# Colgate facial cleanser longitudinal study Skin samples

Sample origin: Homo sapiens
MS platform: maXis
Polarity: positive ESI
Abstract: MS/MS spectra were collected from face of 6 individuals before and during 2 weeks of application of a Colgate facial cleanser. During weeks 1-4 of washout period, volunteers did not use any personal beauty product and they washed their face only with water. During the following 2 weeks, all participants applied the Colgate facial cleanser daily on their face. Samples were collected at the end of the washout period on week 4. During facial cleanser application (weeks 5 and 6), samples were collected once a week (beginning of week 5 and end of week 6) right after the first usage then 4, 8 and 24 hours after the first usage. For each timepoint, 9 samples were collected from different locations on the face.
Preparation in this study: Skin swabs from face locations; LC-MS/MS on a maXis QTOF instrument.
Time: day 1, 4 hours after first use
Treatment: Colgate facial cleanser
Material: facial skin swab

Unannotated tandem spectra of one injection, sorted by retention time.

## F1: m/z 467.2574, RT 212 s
93.0660 9
108.0586 10
126.0572 13
129.0914 9
131.0853 10
154.0617 9
159.0806 9
177.1096 9
185.1181 11
201.1269 9
232.0971 10
244.0853 10
251.0890 17
251.1168 17
265.0793 12
265.1206 12
279.1589 20
304.2204 14
309.1620 11
320.6529 10
331.1775 10
331.2408 10
333.1609 9
357.2364 11
366.1847 9
369.2610 11
389.2412 10
391.2277 10
411.2302 11
422.3177 9
431.2527 12
448.2834 13
450.2493 11
465.2165 31
465.2503 68
467.2603 100

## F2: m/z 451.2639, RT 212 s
79.0506 6
161.0747 4
165.1276 5
167.1157 5
177.0936 5
179.0731 4
183.0652 5
183.0962 4
185.1212 5
209.1180 5
223.1300 4
235.1034 4
241.9891 5
286.1610 4
291.2161 5
296.1658 5
310.1317 4
311.1627 6
313.1560 5
320.1981 4
321.1718 5
328.2163 6
333.1718 6
335.2114 6
365.1997 6
389.1957 4
391.2082 4
415.1903 5
415.2130 5
416.2432 6
433.2553 7
434.2509 8
448.2462 5
449.2058 14
449.2484 31
451.2603 100

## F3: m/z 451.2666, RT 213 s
109.0646 5
127.0731 6
132.1112 3
133.0842 3
156.0821 3
165.0462 6
171.0999 3
177.1146 3
177.1275 3
181.0510 5
188.0910 3
189.1256 3
209.0908 3
211.0032 3
221.1492 5
233.1547 3
237.1103 3
241.1402 3
251.1218 3
259.1298 3
279.1327 4
293.1325 4
307.0898 3
320.1896 3
371.2040 4
388.1808 3
388.2105 3
395.1792 3
396.2835 3
403.2132 3
417.2036 3
431.2350 5
431.2701 3
433.2499 3
449.2502 27
451.2653 100

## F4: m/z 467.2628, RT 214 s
107.0830 8
121.0998 8
131.0713 7
155.1049 6
157.0961 6
159.0821 6
164.1482 7
195.1000 9
209.1555 6
223.1303 6
240.1317 9
241.1366 10
249.1544 7
251.1273 19
252.1171 7
253.1326 8
263.1227 7
268.1277 7
275.1243 7
279.1545 10
281.1364 6
293.1724 9
308.1579 7
321.1684 6
323.1461 8
327.2030 7
333.2103 6
355.0792 10
389.1489 7
397.2444 10
411.2418 6
419.2451 6
429.2410 12
451.2384 6
465.2495 65
467.2570 100

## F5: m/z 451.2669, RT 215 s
89.0602 6
104.1136 6
107.0507 6
177.0541 9
179.0683 7
191.0685 5
193.0904 6
203.1095 7
205.0942 4
206.0574 6
221.1110 6
222.2380 6
225.1070 6
251.1222 6
257.0780 6
265.1903 4
266.1411 5
295.1059 5
309.1317 5
309.1807 7
330.1718 7
335.1437 7
335.1866 6
337.1327 6
337.1530 4
361.1690 5
363.1783 6
385.1799 5
388.2153 5
393.1871 8
427.1859 5
433.2475 7
435.2708 13
449.2110 20
449.2452 18
451.2625 100

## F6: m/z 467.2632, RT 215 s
111.0786 7
133.0683 7
133.0974 6
137.0542 6
167.1003 6
179.1092 6
180.9917 7
183.1197 7
190.0851 8
215.1075 6
220.1766 8
229.0214 7
235.1376 6
247.0936 8
248.1987 6
265.1162 6
266.1504 7
267.1108 10
289.0751 6
291.1205 7
295.1476 8
305.1530 8
309.1595 10
337.1701 9
377.1663 7
393.2188 8
402.1775 6
404.2512 7
408.2393 8
430.2377 7
437.2145 7
447.2262 14
449.2449 9
450.2503 9
465.2510 55
467.2594 100

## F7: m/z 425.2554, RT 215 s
93.0717 27
100.0710 20
109.0611 26
111.0774 30
124.1116 27
125.0973 20
133.0905 26
141.0528 25
143.1069 32
147.1187 24
154.0267 36
177.1258 28
181.0434 23
185.1386 23
191.1089 53
203.1063 20
205.1242 26
225.1090 19
227.1676 28
229.1301 19
230.1555 26
241.1284 26
253.0333 19
259.1751 19
275.0951 22
293.2305 25
315.2082 19
320.1216 28
330.1625 22
337.2014 27
380.2783 20
391.2470 27
409.2073 20
423.1918 40
423.2508 21
425.2498 100

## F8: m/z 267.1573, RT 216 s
94.0469 7
95.0822 9
124.0504 7
127.0737 4
136.0074 9
139.1137 8
145.0621 4
171.0831 4
173.0975 4
174.0626 9
181.0816 7
191.0636 6
191.1136 9
193.1217 6
195.1180 5
205.0869 7
206.0721 9
206.0887 7
207.1370 6
217.0869 9
218.0927 14
233.1456 6
233.1627 8
241.0243 5
248.0931 7
248.1526 6
249.1068 5
249.1479 11
249.2157 5
251.0657 6
251.1225 7
267.1544 100

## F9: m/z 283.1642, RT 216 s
90.1072 12
107.0520 42
109.0616 21
121.0631 14
123.1142 13
148.9785 17
159.1087 16
171.0777 9
171.1136 7
172.1197 10
193.1704 6
195.1015 12
199.2075 13
204.1056 15
210.1169 15
211.0688 20
212.0826 14
215.0572 8
223.1246 15
229.1628 3
237.1003 14
239.1221 16
245.1581 13
245.2218 13
246.1575 8
247.2406 13
249.1497 12
249.1754 12
252.1927 9
261.1480 18
263.7886 4
267.1962 15
281.1460 11
283.1657 100

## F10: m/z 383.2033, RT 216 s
107.0914 36
122.0886 36
123.0584 27
127.0708 27
139.0752 30
151.0682 28
165.1292 35
167.0668 27
170.0862 42
181.1175 37
184.1246 28
185.1299 33
186.0315 25
190.0929 48
215.1276 42
225.0977 27
225.1217 38
227.1222 31
231.0578 38
232.1313 36
233.0765 38
237.0816 26
249.1380 39
256.1364 30
257.0503 33
263.1028 58
265.0744 32
278.0542 25
291.2061 32
293.2029 29
312.1430 26
346.2475 41
347.2359 27
363.2195 31
365.1865 62
381.1858 100

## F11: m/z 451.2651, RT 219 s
107.0844 4
153.0901 4
155.1021 7
156.0785 4
177.1068 6
183.0947 5
185.0978 5
189.1318 4
193.1203 5
199.0970 4
206.1236 5
207.1233 4
209.0241 4
215.1071 7
229.0944 4
231.1412 5
237.0741 4
241.1245 4
249.1138 7
261.1302 4
265.1793 4
287.1057 4
298.1085 4
336.1434 6
351.2103 4
365.1521 4
375.2152 4
389.2390 5
402.7017 4
413.2177 4
431.2144 8
432.2310 5
433.2190 6
449.2205 20
449.2512 22
451.2635 100

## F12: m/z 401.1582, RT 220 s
97.0622 26
109.0638 30
115.0540 29
133.0997 57
156.0637 33
163.0767 26
164.0423 26
175.1111 42
178.0619 42
181.0822 27
183.0675 34
183.0927 24
191.0268 30
205.0868 36
217.0865 98
230.0911 28
235.0716 24
239.1250 31
240.1293 27
267.0651 26
273.0737 33
290.0871 23
305.0751 23
315.0796 37
321.0771 28
330.1210 30
339.0793 27
339.1249 43
371.1436 26
381.1769 23
383.1420 100
383.1963 28
385.2467 28
399.2090 51
399.2545 26
401.1523 88

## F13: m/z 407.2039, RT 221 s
105.0667 3
109.0605 4
139.1167 3
143.1025 4
148.0932 4
159.1144 3
167.0702 3
169.1163 4
191.0641 4
193.0855 3
197.0603 4
202.1032 3
207.1438 5
223.0886 4
247.0882 3
247.2089 4
251.1240 43
252.1261 3
254.9846 3
256.1769 3
261.0433 4
265.1422 5
266.1422 4
274.1859 5
285.1278 4
291.1941 3
309.1607 6
309.1999 3
349.1178 3
369.2390 5
391.2412 5
392.2294 3
404.2618 4
405.1824 10
405.2324 3
407.2011 100

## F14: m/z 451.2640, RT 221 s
109.0680 8
121.0978 4
123.1181 8
133.0835 5
143.1007 4
157.1225 4
166.0895 4
177.1084 7
187.1032 5
193.0900 5
193.1325 6
207.0573 5
228.1019 5
228.1285 5
236.0980 5
247.1093 4
251.1180 9
253.0776 5
279.1738 4
281.1057 6
283.0755 4
283.1751 8
290.1425 6
292.1738 5
305.1664 4
325.1821 6
333.2087 9
341.1807 6
378.2057 5
389.2306 6
390.2687 6
433.2614 8
435.2621 5
449.2408 31
449.2962 13
451.2686 100

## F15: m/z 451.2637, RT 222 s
89.0599 11
127.0740 5
133.0816 9
155.1047 6
161.1003 5
163.1141 4
165.0863 4
177.1150 22
179.0577 4
183.1002 4
185.1326 4
197.1155 7
221.1418 4
222.1402 6
227.1302 9
234.0911 5
237.1070 4
246.1081 4
246.1468 4
263.1425 5
265.1469 5
283.1723 7
285.0997 4
306.1958 5
325.1076 5
328.1250 4
335.1796 4
355.1959 4
375.1827 5
417.2118 4
431.2373 11
435.2667 7
436.1955 4
449.2198 18
449.2537 45
451.2668 100

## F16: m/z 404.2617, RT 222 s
99.0453 22
118.0485 15
127.0682 15
133.1030 17
135.0759 15
135.1157 19
143.1080 21
147.0784 15
167.0769 25
171.0968 15
183.1463 15
190.0847 27
205.0456 20
213.1195 16
218.1299 17
218.1513 15
223.1133 16
237.0925 18
251.1231 39
291.1608 17
308.2180 16
311.2127 15
327.1982 28
341.1886 16
341.2492 24
343.2007 15
349.2688 28
367.1990 19
368.2387 22
369.1803 17
371.2061 15
385.2253 19
387.1784 18
388.2014 20
402.2444 16
404.2652 100

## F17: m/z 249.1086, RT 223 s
109.1025 100
113.0610 78
133.0625 65
137.0917 73
181.0500 34
192.0574 60
207.1295 51
231.1775 54
239.1015 29
245.9633 26

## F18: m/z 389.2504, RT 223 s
101.0574 6
151.1061 4
153.0908 3
162.0656 5
169.0965 4
179.1148 4
181.0479 4
183.1419 4
189.0880 9
190.1362 3
217.0633 4
221.1200 4
253.1205 4
277.0822 3
288.1256 3
291.1680 4
305.0764 3
313.1038 5
320.0975 3
325.1890 4
329.1365 4
336.2516 4
337.1086 5
338.1692 3
340.1307 4
341.1440 3
351.1228 4
352.2407 7
355.1991 3
357.1339 6
369.1339 8
370.1350 4
371.1413 7
387.1414 5
387.1876 7
389.2490 100

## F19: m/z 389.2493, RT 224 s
96.0551 4
153.0729 3
153.0897 3
161.1353 4
167.0706 7
173.1189 3
181.0551 7
181.0850 4
191.1489 4
205.1100 5
208.0807 4
211.0730 3
216.0832 4
223.0685 5
223.1072 4
235.0969 3
248.1756 4
257.1514 4
298.0545 4
299.1300 5
304.0827 3
310.1194 4
327.1765 5
329.1443 6
351.1193 6
353.1820 3
353.2374 5
354.2691 5
357.1297 3
359.1436 5
369.1259 5
369.1868 3
371.1616 5
387.1354 6
387.2412 8
389.2520 100

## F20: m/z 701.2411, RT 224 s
114.0986 2
133.0883 4
177.0892 3
181.0470 100
182.0536 8
199.0617 13
200.0581 4
283.0717 2
325.0838 8
341.1341 3
343.1008 28
344.1003 4
359.1387 2
383.1561 3
401.1507 2
615.3623 3

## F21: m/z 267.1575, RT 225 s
125.0979 10
163.1133 4
174.0921 9
177.1600 11
185.1323 9
191.1015 9
191.1366 14
204.1793 13
221.1897 8
225.1495 6
236.1702 7
249.1091 11
250.1418 15
267.1559 100

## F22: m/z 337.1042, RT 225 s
102.0676 13
109.0617 9
111.0453 14
111.0835 16
153.0442 10
162.0966 14
170.0828 11
173.0990 25
180.1040 8
199.0708 12
204.0788 12
213.1273 15
217.0293 11
219.1254 17
236.1535 5
237.0575 10
261.1821 6
271.0771 6
277.1733 11
279.1527 10
279.1976 16
290.1742 9
307.1549 13
317.2079 7
318.1313 5
318.1680 10
320.1725 15
321.1011 10
321.2050 8
333.4062 5
335.1618 23
335.2213 17
337.0999 100

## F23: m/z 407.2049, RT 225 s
102.0906 16
114.0898 13
123.0410 18
161.0917 11
175.1042 16
199.0578 14
200.0690 10
206.0875 16
233.1228 12
235.0893 11
249.1883 13
251.1692 12
257.0417 13
263.1606 11
265.1390 11
273.1600 15
281.1746 14
282.1501 15
306.1173 21
307.1433 10
308.2037 10
309.1949 22
310.1638 17
347.1512 11
347.2163 11
351.2385 17
355.1444 11
371.1925 14
371.2172 17
385.1342 10
389.0887 12
390.1846 10
394.2308 15
405.1866 20
405.2285 12
407.2017 100

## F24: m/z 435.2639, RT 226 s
115.0704 28
149.1018 46
167.0687 33
181.0481 72
181.0895 31
182.0560 33
191.0721 36
191.1416 29
195.0895 35
203.1081 34
205.1171 43
207.1397 38
208.1061 29
209.1478 38
216.1437 31
217.0868 38
249.1443 35
258.1135 27
283.1652 35
283.1841 34
287.1491 38
297.0157 47
307.1533 46
307.2095 43
335.2116 31
339.1626 30
364.1841 27
369.2322 39
378.2642 30
397.2561 34
401.2285 38
403.2077 31
415.1895 28
418.2794 31
433.2189 83
433.2497 100

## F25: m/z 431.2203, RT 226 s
143.1036 66
161.0984 67
167.0973 53
173.0968 65
177.1617 57
185.0738 67
195.1327 58
209.1490 52
218.1254 61
227.1317 68
240.0965 60
245.1360 70
247.1238 57
255.1595 58
269.1532 81
271.1634 56
273.1306 62
286.1125 72
287.1011 57
295.1488 55
306.1910 56
336.2091 75
353.1936 67
371.2332 62
375.2084 62
393.2452 84
395.2308 57
395.2667 80
397.2601 57
412.2553 53
413.2120 70
415.2539 100
416.2389 59
429.2173 82
429.2957 57
431.2151 68

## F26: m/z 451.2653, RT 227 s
125.0955 4
127.0744 4
151.0759 4
161.0592 12
162.0741 4
167.0689 4
179.0646 4
181.0530 4
183.1060 7
193.0717 4
194.0982 4
201.1506 4
237.1146 5
243.1888 4
265.1431 4
287.0860 4
289.1847 7
295.1518 5
295.2285 4
299.0886 5
302.1002 4
307.1254 4
309.1348 5
319.1688 4
335.1905 10
337.1631 5
341.2439 4
370.2201 4
387.2051 4
391.2381 6
401.1985 4
403.2555 4
405.2119 4
433.2462 4
449.2426 22
451.2615 100

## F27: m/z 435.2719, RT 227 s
110.0676 24
123.0022 29
125.0566 29
137.0892 26
138.0554 30
139.0725 30
149.0955 38
153.0878 24
163.0760 22
165.0946 23
173.0656 24
177.0815 30
182.0925 21
189.1261 30
191.1041 21
204.1329 21
211.1321 31
220.1598 22
223.0569 26
225.0763 22
234.0817 26
237.0797 26
293.1671 25
320.1595 21
329.1805 22
374.1635 21
375.2070 26
377.2132 26
415.2124 21
416.1460 26
416.2380 47
417.2375 24
418.2678 28
419.2964 23
433.2159 59
433.2605 100

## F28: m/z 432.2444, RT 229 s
125.0929 29
127.1149 27
133.0932 29
153.0390 30
153.0927 42
163.0969 19
167.0776 26
174.1342 19
185.0892 51
191.0856 21
205.1267 26
211.1069 24
234.1549 26
236.0799 20
245.1370 31
247.1100 19
249.0983 29
258.1176 33
273.2036 27
276.0947 25
279.2378 20
281.1989 21
283.1578 20
291.2381 21
293.2214 20
299.1654 23
307.0948 31
310.2371 21
393.2778 33
397.2308 20
397.2639 29
399.2387 27
411.1965 20
415.2592 18
417.2519 23
432.2439 100

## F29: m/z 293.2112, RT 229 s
113.0008 28
127.1073 24
141.1290 22
151.1038 29
155.1063 44
159.0800 30
163.0740 29
177.1249 27
184.1196 27
189.1307 20
193.1527 54
195.1408 39
196.1295 19
197.1316 22
199.1372 17
205.0487 39
211.0830 32
211.1705 50
215.1634 25
224.1245 30
229.1581 9
233.1646 48
246.1811 62
246.9243 9
257.1843 66
259.0530 28
274.1468 44
274.1867 26
275.2026 100
276.1979 30
276.2164 27
277.1830 64
277.2191 19
291.1198 32
291.2148 29

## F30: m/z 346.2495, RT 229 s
76.0294 6
81.0729 8
94.0680 6
99.0769 6
109.0954 5
113.0927 5
125.0954 6
127.1120 8
143.1057 6
151.1093 5
158.1072 7
165.1268 7
167.1044 5
169.1255 12
171.1124 7
183.1038 5
186.1082 6
187.1399 5
193.1529 10
195.1350 6
211.1673 32
217.1904 11
236.1705 5
270.2034 6
275.1967 13
280.2260 5
286.1371 6
293.2107 14
294.2133 7
310.2349 26
311.2170 100
312.0301 5
312.2222 27
327.2323 10
328.2412 12
344.2064 7

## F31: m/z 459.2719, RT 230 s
109.1001 30
126.1291 15
135.1236 13
144.1110 17
149.0961 13
153.0864 15
154.1166 28
172.1299 33
177.0916 13
179.0392 19
181.1141 23
183.0860 15
197.1323 16
204.0711 13
207.1078 20
228.1580 14
245.1328 35
259.1709 15
265.1424 14
279.0903 16
311.1092 16
337.1235 16
361.2297 21
384.1937 21
385.1669 14
397.2430 14
398.2607 32
409.1161 15
416.2608 100
417.2685 32
425.2512 14
441.2520 45
442.2730 14
456.2598 14
457.2010 15
459.2667 53

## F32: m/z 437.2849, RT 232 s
98.0589 5
125.0698 5
133.0830 4
133.0973 3
135.0423 4
137.0956 3
139.0760 4
143.1096 3
148.0438 3
149.0539 4
159.1184 4
169.0796 3
179.0305 3
181.1254 4
209.1126 4
217.1136 3
227.0898 3
233.0756 4
235.1381 6
251.1641 3
293.1366 7
293.1637 3
331.1512 4
340.2155 3
363.2083 4
373.2410 4
390.2321 4
418.2433 6
419.2576 6
420.2354 3
420.2763 3
421.2312 4
435.1940 4
435.2343 18
435.2679 26
437.2833 100

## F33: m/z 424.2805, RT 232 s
89.0594 28
99.0403 28
125.0977 29
150.1385 30
161.0650 31
171.1052 37
176.0851 25
177.0538 27
177.1322 42
179.1110 27
181.0008 40
185.0964 32
189.0878 30
190.0698 29
192.1506 28
197.1284 31
209.1148 34
231.1446 43
243.0804 25
243.1593 40
267.1110 25
275.1396 30
293.1448 29
312.1571 26
323.1752 26
330.2516 25
363.1950 30
363.2202 29
364.2027 32
371.2724 28
383.1906 27
387.2241 40
389.2371 32
418.1776 25
422.2552 40
424.2845 100

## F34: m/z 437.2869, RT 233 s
89.0558 3
133.0863 3
135.0065 4
151.0674 3
157.0857 3
161.0987 3
167.1017 3
177.1078 4
177.1261 3
183.0602 4
183.1409 5
188.0931 4
195.0696 3
195.0959 4
199.1307 3
210.1435 3
219.1206 4
224.1471 4
235.0770 4
236.1151 3
250.1076 4
314.1984 3
337.2271 3
344.1746 3
350.2274 3
363.1118 3
377.2337 3
390.1945 3
403.2231 3
417.1539 3
417.2290 3
417.2595 3
419.2517 5
435.2355 16
435.2604 14
437.2881 100

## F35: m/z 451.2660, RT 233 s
140.0576 6
143.1075 7
145.0515 7
167.0690 9
171.0737 7
185.0824 6
191.0708 5
197.0768 6
211.1327 6
218.1373 7
223.1232 9
225.1110 12
249.1506 8
251.1630 40
252.1642 7
253.0817 7
261.0466 7
267.0904 9
273.1142 5
281.1672 7
290.2059 7
291.1526 6
292.2026 10
294.1768 6
317.2084 9
335.1835 7
337.1843 7
393.2146 6
406.1944 5
407.2349 7
417.2184 6
417.2598 7
422.2209 6
431.2268 7
449.2541 52
451.2612 100

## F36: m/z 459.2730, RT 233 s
99.0800 55
103.0393 46
111.0791 36
154.1110 35
165.0918 36
173.1349 35
184.0668 30
193.0841 30
197.1043 37
207.1462 35
217.1375 32
221.1303 37
225.1261 31
227.1369 38
232.0666 41
233.0802 100
246.1716 31
247.1369 37
251.1598 56
255.1556 33
267.1245 33
275.0987 37
285.1001 39
294.2325 34
295.2296 39
303.2016 35
345.1524 37
386.1771 31
395.1150 32
399.2522 36
416.2230 36
416.2546 95
421.2301 33
425.2458 60
457.2071 37
457.2327 65

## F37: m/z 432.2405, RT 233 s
85.9977 20
89.0569 31
99.0480 23
124.0428 17
125.0879 21
177.0502 14
181.0417 17
181.1100 13
211.0907 26
213.1635 13
223.0817 16
223.1032 35
227.0858 14
227.1317 19
237.0872 14
240.1026 18
243.1273 16
263.1368 13
277.1499 15
283.1642 14
304.1139 24
311.2170 16
319.1231 17
331.1080 13
368.2199 15
369.2256 17
373.0591 18
377.2404 22
379.2773 17
397.2163 17
397.2682 16
411.2838 15
414.2311 34
415.2293 27
417.2092 28
432.2364 100

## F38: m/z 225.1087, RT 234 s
119.0806 5
153.0954 12
189.1197 10
207.1039 10
207.1347 8
209.1176 9
225.1055 100

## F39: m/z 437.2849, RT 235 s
125.0948 4
127.0887 3
131.0765 3
131.0900 3
133.0810 5
143.1104 4
144.1073 4
163.0423 5
183.0806 4
184.0673 4
187.0781 4
189.1321 3
207.0924 5
207.1311 3
217.1242 3
225.1147 5
235.1300 4
245.1155 5
263.0887 3
279.1230 7
297.1640 5
322.1671 4
336.2042 3
345.2104 5
364.2181 3
377.2223 5
392.2808 5
417.2465 6
417.2873 3
418.2480 7
419.2829 9
420.2756 4
434.2426 4
435.2392 20
435.2739 34
437.2852 100

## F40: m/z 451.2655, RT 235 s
89.0542 8
99.0783 10
103.0442 10
110.0733 10
114.0916 8
124.0430 12
129.0159 11
130.0847 8
137.0572 9
167.1006 11
173.0873 10
177.1198 9
178.0578 9
182.1209 9
183.0989 12
207.0515 9
207.0911 9
217.1480 9
223.0950 14
226.0976 8
251.1545 20
257.1740 8
276.1920 11
310.2061 13
333.1667 11
333.2080 11
335.1733 20
336.1880 11
391.1918 15
406.3018 14
431.2394 8
438.2450 10
448.2265 10
449.2305 62
449.3181 9
451.2634 100
